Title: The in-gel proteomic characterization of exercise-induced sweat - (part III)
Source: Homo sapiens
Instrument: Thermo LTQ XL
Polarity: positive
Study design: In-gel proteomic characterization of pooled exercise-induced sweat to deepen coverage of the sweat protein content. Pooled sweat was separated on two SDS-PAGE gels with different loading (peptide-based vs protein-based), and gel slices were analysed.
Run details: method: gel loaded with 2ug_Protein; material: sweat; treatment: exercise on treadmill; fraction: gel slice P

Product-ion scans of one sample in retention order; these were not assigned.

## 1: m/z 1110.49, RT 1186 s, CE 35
strong (>30%): 1092.50 1093.53
medium (5-30%): 475.34 606.30 705.28 716.49 717.47 734.50 801.30 818.39 836.31 849.55 946.48 964.45 1075.57
weak (<5%): 619.22 687.51

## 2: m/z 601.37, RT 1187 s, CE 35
strong (>30%): 299.09 370.22 398.20 431.34 566.46 583.31
medium (5-30%): 186.06 204.19 211.25 227.96 239.04 271.13 282.23 285.25 296.18 317.31 328.23 339.25 353.33 356.27 374.35 410.27 413.30 427.23 437.31 455.41 473.28 530.37 565.48 578.39 579.09 579.78 586.56 591.02 591.95 592.79

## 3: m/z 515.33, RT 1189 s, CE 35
strong (>30%): 175.13 242.04 257.08 480.53 481.41 497.50 498.41
medium (5-30%): 158.10 214.04 225.07 271.21 274.19 295.16 325.31 341.08 367.25 368.25 382.22 384.40 385.31 400.31 402.28 441.31 463.36 479.85 496.42 505.60
weak (<5%): 208.09 323.30 324.30 473.33 506.54

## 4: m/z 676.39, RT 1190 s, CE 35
strong (>30%): 258.12 270.03 276.14 288.10 389.29 399.14 401.12 494.31 502.30 512.26 530.29 658.50
medium (5-30%): 222.08 240.12 243.11 330.16 353.27 354.21 356.24 371.14 372.13 373.17 381.24 383.15 417.14 425.11 466.25 467.25 484.30 485.24 571.52 623.51 628.44 640.42 646.46 657.68

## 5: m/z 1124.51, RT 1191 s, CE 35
strong (>30%): 475.35 717.51 734.52 832.50 1106.65 1107.62
medium (5-30%): 519.39 557.25 588.41 597.33 606.49 632.38 650.52 699.51 701.39 709.37 710.36 716.47 719.40 727.44 737.31 814.33 815.34 849.47 850.45 855.44 942.41 943.38 960.44 961.48 978.54 1053.64 1080.71 1088.78 1089.61 1105.76

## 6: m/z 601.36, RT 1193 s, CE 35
strong (>30%): 299.12 370.24 398.25 431.30 583.39
medium (5-30%): 186.13 204.09 211.17 228.18 239.15 271.28 282.25 285.17 317.28 339.37 352.71 353.37 356.32 374.25 410.40 413.21 427.19 437.38 455.18 473.40 530.42 565.61 566.44 578.75 579.62 582.38 585.81 586.53 590.69 591.58 592.55

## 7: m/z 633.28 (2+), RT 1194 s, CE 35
strong (>30%): 601.49
medium (5-30%): 413.43 421.95 445.10 453.82 592.64 624.42

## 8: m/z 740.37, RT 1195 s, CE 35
strong (>30%): 431.31 546.40 584.35 680.41 722.48 723.46
medium (5-30%): 396.27 413.26 414.30 438.19 511.26 529.38 566.41 583.41 643.54 662.43 678.48 704.47 706.46 721.58
weak (<5%): 528.59 679.79 705.41

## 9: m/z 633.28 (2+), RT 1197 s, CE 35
strong (>30%): 601.42
medium (5-30%): 413.25 421.81 445.14 453.84 602.03 615.48 624.41
weak (<5%): 592.34

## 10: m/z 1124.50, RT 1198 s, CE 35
strong (>30%): 717.45 734.59 832.40 1106.53 1107.56
medium (5-30%): 475.39 519.20 527.23 570.38 579.23 588.40 597.18 606.35 650.28 701.31 709.31 710.43 716.45 718.31 719.29 727.33 733.90 737.41 814.42 815.40 849.54 850.47 855.39 943.40 960.55 978.47 1053.55 1080.44 1088.62 1089.56 1105.66

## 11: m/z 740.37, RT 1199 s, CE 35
strong (>30%): 431.28 546.35 584.30 680.45 722.47 723.47
medium (5-30%): 396.30 413.33 414.29 438.19 511.24 529.33 566.38 583.33 643.46 662.55 678.56 704.47 706.49 721.50
weak (<5%): 565.56 705.55

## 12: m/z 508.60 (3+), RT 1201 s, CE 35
strong (>30%): 370.88 784.53
medium (5-30%): 642.18 643.41 740.44 785.65
weak (<5%): 378.81

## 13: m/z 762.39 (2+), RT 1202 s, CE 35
strong (>30%): 740.43
medium (5-30%): 431.28 543.31 584.44 741.44 744.44 784.48 910.57 1039.68 1093.65
weak (<5%): 614.36 743.43 745.34

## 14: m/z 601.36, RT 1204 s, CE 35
strong (>30%): 299.08 370.21 398.20 431.33 566.38 583.41
medium (5-30%): 186.05 204.11 211.19 228.10 239.09 271.10 282.06 285.10 317.25 328.13 339.27 353.16 356.24 374.27 410.24 413.29 427.20 437.29 455.16 473.42 530.41 565.28 569.92 578.69 579.58 582.34 586.44 590.66 591.55 592.55

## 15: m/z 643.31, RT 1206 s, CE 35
strong (>30%): 431.34
medium (5-30%): 396.24 413.26 414.35 625.57 626.45
weak (<5%): 583.35

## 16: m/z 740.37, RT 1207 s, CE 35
strong (>30%): 431.34 546.38 584.31 680.36 722.45 723.47
medium (5-30%): 396.26 413.32 414.38 438.25 511.35 529.35 566.41 583.32 643.46 662.43 678.40 704.51 706.44 721.34
weak (<5%): 705.57

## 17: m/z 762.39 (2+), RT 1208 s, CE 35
strong (>30%): 740.49
medium (5-30%): 431.34 543.37 584.52 741.46 784.52 910.54 1039.61 1093.58
weak (<5%): 614.44 744.40 745.29 785.52

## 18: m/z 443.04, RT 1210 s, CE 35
strong (>30%): 200.00 266.00
medium (5-30%): 155.95 232.04 265.00 323.05 336.07 424.20 425.33 426.19

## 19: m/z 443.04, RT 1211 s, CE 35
strong (>30%): 200.06 266.03 426.16
medium (5-30%): 155.99 231.94 265.00 323.08 336.15 424.42 425.32 433.53

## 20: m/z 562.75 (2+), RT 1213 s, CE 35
strong (>30%): 475.36 501.52 545.26 554.04 606.34 849.51
medium (5-30%): 258.15 275.21 276.10 388.31 391.15 443.12 457.30 476.31 478.89 492.86 493.88 519.27 527.18 540.11 544.25 546.09 553.12 633.29 650.25 717.48 734.48 801.59 832.57 850.53 950.53 960.46 961.50 978.38 979.41 1004.53

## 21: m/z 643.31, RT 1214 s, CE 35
strong (>30%): 431.29
medium (5-30%): 396.28 413.29 414.30 625.49 626.40
weak (<5%): 583.33

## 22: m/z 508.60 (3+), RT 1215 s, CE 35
strong (>30%): 370.88 784.48
medium (5-30%): 378.89 642.15 643.40 740.46 785.60

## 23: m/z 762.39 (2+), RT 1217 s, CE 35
strong (>30%): 740.45
medium (5-30%): 431.35 543.34 741.49 784.53 910.62 1039.64 1093.67
weak (<5%): 584.44 614.44 744.41 745.34 785.55

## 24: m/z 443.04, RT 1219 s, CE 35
strong (>30%): 199.97 265.97 426.10
medium (5-30%): 155.99 232.09 264.97 323.05 336.09 424.37 425.32
weak (<5%): 234.07

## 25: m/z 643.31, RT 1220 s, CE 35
strong (>30%): 431.33
medium (5-30%): 396.30 413.27 414.28 625.59 626.45
weak (<5%): 469.19 483.32

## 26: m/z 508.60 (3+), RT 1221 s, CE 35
strong (>30%): 370.88 784.49
medium (5-30%): 642.09 643.38 740.42 785.52
weak (<5%): 378.93 427.48 491.12

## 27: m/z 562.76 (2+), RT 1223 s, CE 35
strong (>30%): 475.38 501.66 545.53 553.38 554.12 606.43 849.47
medium (5-30%): 257.41 258.28 275.19 276.08 388.35 391.16 443.09 457.41 478.86 492.78 493.84 500.90 519.34 527.19 529.70 530.59 544.41 650.33 651.32 734.49 801.53 832.50 833.35 850.51 950.57 960.42 961.44 978.56 1004.54

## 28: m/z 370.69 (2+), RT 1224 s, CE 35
strong (>30%): 322.33 643.43
medium (5-30%): 310.19 353.19 361.19 362.06 431.32 546.39 644.58
weak (<5%): 175.07 313.55 352.12 432.39 547.37 566.31

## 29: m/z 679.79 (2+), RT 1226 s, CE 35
strong (>30%): 475.39 606.41 621.44 661.27 662.29 734.44 849.46 1085.52 1212.40
medium (5-30%): 256.11 258.10 275.00 388.18 526.22 543.31 581.13 603.69 612.32 625.36 630.50 636.34 644.19 645.24 663.42 670.87 717.47 749.31 767.18 950.41 984.48 1001.53 1019.59 1036.40 1053.68 1084.30 1086.53

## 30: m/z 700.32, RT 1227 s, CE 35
strong (>30%): 232.09 571.43 682.49
medium (5-30%): 215.16 312.25 330.27 347.33 380.32 553.36 554.34 570.47 572.44 664.35 681.63
weak (<5%): 652.60 669.62 683.39
